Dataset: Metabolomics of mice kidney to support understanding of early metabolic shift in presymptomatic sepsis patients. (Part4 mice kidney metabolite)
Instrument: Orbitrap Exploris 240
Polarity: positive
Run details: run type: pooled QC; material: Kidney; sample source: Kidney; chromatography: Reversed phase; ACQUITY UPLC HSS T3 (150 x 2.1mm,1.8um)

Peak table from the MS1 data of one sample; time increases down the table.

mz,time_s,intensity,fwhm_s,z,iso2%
192.069,372,5.1e5,3,-,-
434.257,372,4.9e5,3,2,-
329.224,372,4.5e5,3,-,-
144.065,372,4.3e5,3,-,-
541.984,372,3.7e5,2,-,-
818.830,372,2.6e5,3,3,-
259.105,372,1.5e6,3,-,-
594.847,372,1.5e6,3,2,-
382.227,372,1.3e6,4,2,-
439.267,372,1.0e6,3,1,-
410.720,372,8.0e5,3,-,-
326.169,372,7.4e5,4,-,-
393.727,372,6.5e5,3,-,-
294.145,372,5.5e5,3,-,-
401.203,372,5.3e5,3,-,-
820.436,372,4.9e5,3,-,-
444.318,372,4.9e5,3,-,-
432.246,372,4.1e5,3,-,-
473.241,372,3.8e5,3,-,-
249.123,372,3.7e5,3,-,-
820.772,372,3.5e5,3,3,-
606.338,372,3.1e5,4,-,-
214.107,372,2.8e5,5,-,-
305.090,372,2.5e5,3,-,-
375.207,372,2.5e5,3,-,-
593.345,373,1.6e6,3,3,-
243.134,373,1.4e6,3,-,-
692.918,373,1.1e6,3,2,-
265.122,373,1.1e6,3,-,-
261.145,373,8.5e5,3,-,-
379.877,373,7.5e5,3,3,-
402.235,373,6.7e5,3,-,-
735.403,373,6.4e5,3,2,-
515.580,373,6.2e5,3,3,-
373.245,373,5.7e5,5,-,-
424.217,373,5.3e5,3,-,-
704.823,373,3.9e5,3,-,-
171.114,373,3.7e5,7,-,-
490.604,373,3.0e5,3,-,-
407.266,373,2.9e5,3,-,-
599.391,374,2.1e6,3,1,-
233.150,374,1.3e6,3,-,-
584.377,374,1.3e6,3,-,-
292.692,374,1.0e6,3,-,-
339.164,374,8.7e5,3,-,-
472.325,374,7.1e5,4,-,-
317.182,374,6.5e5,3,-,-
472.240,374,6.1e5,3,-,-
772.866,374,5.9e5,3,-,-
371.229,374,5.8e5,3,-,-
580.333,374,4.3e5,5,-,-
621.766,374,3.9e5,3,2,-
328.708,374,3.9e5,3,-,-
394.197,374,3.8e5,3,-,-
583.641,374,3.6e5,3,3,-
160.097,374,3.1e5,3,-,-
714.452,374,2.7e5,4,-,-
390.187,374,2.5e5,3,-,-
308.197,374,1.1e6,3,-,-
549.986,374,9.6e5,3,3,-
389.240,374,9.1e5,3,1,45
658.313,374,8.9e5,3,2,-
635.368,374,8.7e5,3,2,-
411.222,374,7.8e5,4,-,-
439.210,374,7.2e5,3,3,-
486.050,374,5.5e5,3,-,-
843.142,374,5.4e5,3,3,-
485.269,374,5.4e5,3,-,-
456.269,374,5.2e5,3,2,-
632.859,374,4.3e5,3,-,-
632.608,374,4.2e5,3,2,-
520.785,374,4.1e5,3,-,-
559.322,374,3.7e5,3,-,-
338.171,374,3.4e5,5,-,-
463.764,374,3.3e5,3,2,-
824.475,374,2.8e5,3,-,-
324.156,375,1.3e6,3,-,-
147.076,375,1.2e6,3,-,-
312.153,375,9.1e5,3,-,-
500.356,375,8.3e5,3,-,-
290.171,375,7.8e5,3,-,-
346.138,375,7.8e5,3,-,-
310.137,375,7.6e5,3,-,-
415.261,375,7.5e5,3,-,-
288.156,375,7.4e5,3,-,-
360.202,375,7.0e5,3,-,-
387.297,375,6.2e5,4,-,-
607.865,375,5.3e5,3,2,-
673.425,375,5.3e5,3,-,-
332.182,375,4.5e5,5,-,-
285.124,375,4.3e5,3,-,-
688.404,375,3.3e5,3,-,-
655.400,375,2.7e5,3,-,-
353.179,375,2.6e5,3,-,-
658.176,375,2.6e5,3,-,-
729.407,375,2.5e5,3,-,-
314.208,376,1.5e6,3,-,-
515.794,376,5.0e5,3,2,-
580.806,376,5.0e5,3,2,-
602.315,376,4.7e5,3,-,-
576.829,376,4.5e5,3,-,-
410.201,376,4.2e5,3,-,-
681.352,376,4.1e5,3,2,-
614.797,376,4.0e5,3,-,-
332.218,376,3.9e5,3,-,-
652.404,376,3.6e5,3,-,-
343.198,376,3.0e5,3,-,-
185.128,376,1.5e6,3,-,-
239.137,376,1.3e6,3,-,-
604.831,376,1.1e6,3,2,-
761.905,376,9.9e5,3,2,-
413.201,376,8.5e5,3,-,-
523.293,376,7.7e5,3,2,-
540.315,376,7.1e5,3,-,-
391.219,376,5.2e5,3,-,-
363.243,376,5.2e5,3,-,-
530.294,376,4.3e5,3,-,-
282.142,376,4.0e5,2,-,-
579.324,376,3.7e5,4,-,-
484.759,376,3.0e5,3,-,-
592.348,376,2.5e5,3,-,-
454.571,376,2.4e5,3,3,-
435.272,376,2.4e5,4,-,-
634.343,377,1.1e6,2,2,-
423.231,377,4.7e5,3,-,-
520.586,377,4.4e5,3,-,-
779.874,377,4.0e5,3,-,-
432.733,377,3.7e5,3,-,-
209.138,377,3.7e5,3,-,-
202.107,377,3.3e5,3,-,-
318.185,377,3.1e5,2,-,-
281.113,378,2.1e6,3,-,-
483.620,378,1.3e6,3,3,-
553.278,378,8.3e5,4,3,-
359.229,378,8.2e5,3,-,-
320.164,378,7.5e5,3,-,-
329.218,378,6.6e5,2,-,-
304.187,378,6.2e5,3,-,-
581.989,378,5.8e5,3,3,-
683.366,378,5.6e5,3,-,-
297.143,378,5.1e5,4,-,-
502.324,378,4.5e5,3,-,-
724.925,378,4.1e5,3,2,-
829.412,378,4.0e5,4,2,-
451.267,378,3.9e5,3,-,-
216.123,378,3.8e5,3,-,-
729.382,378,3.8e5,3,-,-
561.000,378,3.3e5,3,-,-
438.715,378,3.2e5,3,-,-
625.003,378,1.6e6,3,3,-
606.323,378,1.6e6,3,2,-
648.682,378,1.2e6,3,3,-
527.355,378,1.2e6,4,1,-
293.150,378,1.1e6,3,-,-
577.291,378,1.1e6,3,2,-
430.266,378,8.2e5,3,-,-
532.292,378,7.3e5,3,3,-
316.187,378,6.6e5,3,-,-
403.219,378,6.0e5,3,-,-
570.804,378,5.9e5,3,2,-
386.756,378,4.7e5,3,-,-
326.169,378,4.2e5,3,-,-
225.123,378,3.8e5,3,-,-
122.096,378,3.7e5,3,-,-
761.364,378,3.4e5,3,2,-
624.344,378,3.1e5,3,3,-
370.743,378,2.9e5,3,-,-
708.378,378,2.6e5,3,-,-
441.788,379,1.8e6,3,2,-
481.941,379,1.4e6,3,3,-
358.207,379,1.3e6,3,-,-
743.456,379,1.3e6,3,3,-
722.408,379,1.1e6,3,2,-
780.942,379,1.0e6,3,2,-
324.190,379,9.7e5,3,-,-
160.097,379,8.4e5,3,-,-
539.302,379,8.0e5,3,3,-
490.910,379,7.8e5,3,3,-
76.039,379,7.4e5,3,-,-
735.862,379,5.3e5,3,-,-
505.620,379,5.3e5,2,-,-
495.756,379,5.3e5,3,-,-
808.450,379,4.1e5,3,-,-
227.175,379,3.9e5,4,-,-
294.861,379,3.4e5,4,-,-
726.728,379,3.3e5,3,-,-
371.192,379,2.8e5,3,-,-
72.081,380,2.1e6,3,-,-
500.356,380,1.5e6,5,1,-
300.192,380,1.3e6,4,1,-
467.562,380,1.3e6,3,3,-
213.160,380,1.2e6,3,-,-
659.863,380,1.1e6,3,-,-
239.137,380,1.1e6,3,-,-
554.312,380,9.9e5,3,3,-
330.143,380,9.4e5,3,-,-
673.039,380,8.9e5,3,3,-
359.265,380,8.3e5,2,-,-
132.102,380,8.0e5,3,-,-
642.316,380,6.9e5,3,2,-
687.032,380,6.6e5,3,3,-
264.181,380,6.1e5,3,-,-
409.208,380,5.9e5,3,-,-
269.126,380,5.6e5,3,-,-
289.116,380,5.6e5,3,-,-
700.839,380,5.5e5,3,2,-
185.165,380,4.9e5,3,-,-
232.168,380,4.4e5,3,-,-
250.681,380,3.6e5,5,-,-
531.315,380,3.3e5,3,-,-
104.071,380,3.1e5,6,-,-
830.964,380,2.5e5,3,-,-
866.938,380,2.5e5,3,-,-
295.165,380,1.4e6,3,-,-
659.614,380,1.3e6,3,2,-
460.313,380,1.3e6,3,-,-
898.832,380,1.2e6,3,-,-
898.632,380,1.1e6,3,-,-
898.431,380,1.0e6,3,-,-
452.730,380,8.7e5,3,2,-
379.712,380,8.6e5,3,-,-
468.289,380,8.0e5,3,-,-
899.032,380,8.0e5,3,-,-
612.845,380,6.8e5,3,2,-
402.200,380,5.5e5,3,-,-
899.234,380,5.4e5,3,-,-
602.658,380,4.2e5,3,3,-
878.814,380,3.5e5,3,3,-
509.276,380,3.4e5,5,-,-
322.174,380,2.9e5,5,-,-
557.949,381,1.1e6,2,3,-
593.780,381,9.0e5,3,-,-
387.272,381,7.2e5,3,-,-
353.722,381,4.8e5,3,-,-
633.678,381,4.5e5,3,3,-
689.326,381,4.4e5,2,-,-
671.385,381,4.3e5,3,-,-
839.120,381,3.9e5,3,-,-
749.028,381,3.3e5,3,-,-
199.144,381,3.0e5,3,-,-
183.102,381,3.0e5,6,-,-
462.273,381,2.8e5,3,-,-
330.202,381,2.6e5,5,-,-
130.159,382,1.8e6,3,-,-
460.240,382,1.7e6,3,-,-
573.814,382,1.4e6,3,2,-
726.895,382,1.3e6,3,2,-
678.339,382,9.2e5,3,2,-
459.941,382,8.4e5,3,3,-
292.129,382,7.8e5,3,-,-
547.966,382,6.0e5,3,3,-
372.213,382,5.1e5,3,-,-
480.768,382,4.9e5,3,-,-
685.425,382,3.2e5,3,-,-
546.268,382,2.8e5,3,-,-
172.133,382,2.6e5,3,-,-
441.264,382,2.1e6,3,2,-
627.838,382,2.0e6,3,2,-
299.700,382,1.9e6,3,2,-
627.590,382,1.8e6,3,2,-
327.201,382,1.7e6,3,-,-
627.340,382,1.3e6,3,1,-
452.255,382,1.1e6,3,2,-
590.334,382,1.0e6,3,3,-
620.375,382,9.1e5,2,-,-
855.217,382,8.0e5,2,-,-
467.734,382,7.8e5,3,2,-
821.444,382,7.4e5,3,2,-
482.222,382,7.1e5,3,-,-
836.116,382,6.8e5,3,3,-
593.317,382,6.3e5,3,-,-
503.325,382,6.2e5,3,-,-
435.264,382,5.4e5,3,-,-
187.108,382,5.0e5,3,-,-
418.891,382,4.5e5,3,3,-
561.957,382,4.4e5,3,3,-
447.270,382,4.4e5,3,-,-
855.019,382,4.3e5,3,-,-
855.618,382,4.1e5,3,-,-
707.895,382,4.0e5,3,2,-
478.316,382,4.0e5,3,3,-
497.235,382,3.6e5,3,-,-
395.727,382,3.3e5,4,-,-
807.417,382,2.8e5,3,-,-
737.885,382,2.7e5,3,2,-
483.293,383,1.3e6,3,-,-
404.193,383,1.2e6,2,-,-
507.267,383,1.2e6,3,-,-
522.291,383,1.1e6,3,3,-
261.127,383,9.5e5,3,-,-
654.786,383,9.3e5,3,2,-
287.137,383,9.3e5,3,-,-
617.389,383,8.0e5,3,-,-
319.140,383,7.5e5,3,-,-
617.137,383,6.7e5,2,2,-
505.276,383,6.7e5,3,-,-
346.180,383,6.7e5,3,-,-
373.245,383,6.2e5,3,-,-
657.430,383,5.8e5,3,-,-
855.419,383,5.6e5,3,-,-
563.851,383,5.5e5,3,-,-
424.482,383,5.0e5,3,-,-
424.231,383,4.9e5,3,-,-
387.224,383,4.8e5,3,-,-
534.788,383,4.1e5,3,2,-
645.352,383,3.9e5,4,-,-
847.955,383,3.6e5,3,-,-
712.913,383,3.6e5,3,-,-
443.262,383,3.4e5,3,-,-
395.227,383,3.4e5,3,-,-
536.803,383,3.1e5,3,-,-
375.224,383,2.8e5,3,-,-
366.202,384,1.7e6,3,1,-
272.186,384,1.2e6,4,-,-
393.746,384,1.1e6,2,2,-
505.256,384,1.1e6,3,3,-
329.150,384,1.1e6,3,-,-
476.238,384,1.0e6,2,-,-
475.988,384,9.7e5,2,2,-
333.156,384,9.4e5,3,-,-
628.692,384,6.4e5,3,-,-
950.969,384,5.2e5,3,-,-
253.164,384,4.5e5,3,-,-
659.386,384,4.2e5,3,-,-
641.642,384,4.2e5,3,3,-
388.185,384,3.8e5,5,-,-
652.372,384,2.6e5,3,-,-
379.222,384,1.6e6,3,-,-
332.218,384,1.4e6,3,1,-
610.636,384,1.4e6,3,3,-
576.827,384,1.0e6,3,2,-
354.200,384,7.4e5,3,-,-
295.129,384,6.9e5,2,-,-
384.887,384,6.4e5,3,3,-
721.140,384,5.7e5,3,-,-
532.778,384,5.7e5,3,-,-
486.779,384,4.7e5,3,-,-
720.639,384,3.9e5,3,-,-
421.281,384,3.7e5,5,-,-
711.873,384,3.7e5,3,-,-
484.723,384,3.3e5,3,-,-
652.174,384,2.7e5,3,-,-
276.134,385,1.3e6,3,-,-
621.289,385,8.1e5,3,-,-
629.818,385,7.3e5,3,2,-
620.892,385,7.3e5,3,-,-
621.142,385,6.5e5,2,-,-
627.655,385,6.3e5,3,-,-
720.889,385,6.1e5,3,2,-
620.644,385,5.0e5,5,-,-
675.026,385,4.7e5,3,3,-
163.075,385,4.7e5,3,-,-
567.818,385,3.3e5,3,-,-
579.293,386,1.5e6,3,2,-
306.145,386,1.3e6,3,-,-
485.810,386,7.5e5,3,-,-
490.287,386,6.9e5,3,-,-
524.598,386,4.7e5,3,3,-
336.192,386,3.3e5,4,-,-
594.317,386,3.1e5,3,-,-
324.189,386,1.6e6,5,1,-
638.987,386,1.5e6,3,3,-
346.216,386,1.4e6,3,2,-
402.233,386,1.2e6,3,-,-
525.635,386,7.1e5,3,3,-
474.511,386,7.0e5,2,-,-
464.287,386,6.6e5,3,-,-
736.076,386,6.2e5,3,3,-
805.474,386,6.0e5,3,2,-
407.229,386,4.3e5,3,-,-
552.559,386,4.1e5,3,-,-
584.347,386,3.0e5,3,-,-
844.466,386,2.8e5,3,-,-
581.833,386,2.5e5,3,-,-
780.946,387,1.8e6,3,2,-
504.260,387,1.8e6,5,2,-
474.329,387,1.6e6,3,-,-
180.065,387,1.2e6,3,-,-
213.160,387,1.2e6,5,-,-
105.033,387,1.2e6,3,-,-
701.912,387,9.0e5,3,2,-
778.937,387,7.9e5,3,2,-
423.253,387,7.4e5,3,-,-
423.759,387,7.2e5,3,-,-
474.260,387,7.0e5,3,2,-
529.335,387,5.4e5,3,-,-
657.633,387,5.0e5,3,-,-
679.671,387,4.9e5,3,-,-
531.805,387,4.7e5,3,-,-
519.628,387,4.7e5,3,-,-
545.291,387,4.4e5,3,-,-
686.389,387,3.6e5,5,-,-
653.866,387,3.0e5,3,2,-
393.250,387,2.8e5,4,-,-
281.150,388,2.0e6,3,-,-
272.089,388,1.5e6,3,-,-
564.343,388,1.5e6,3,3,-
528.291,388,6.7e5,3,-,-
609.333,388,5.6e5,3,-,-
619.980,388,5.0e5,3,3,-
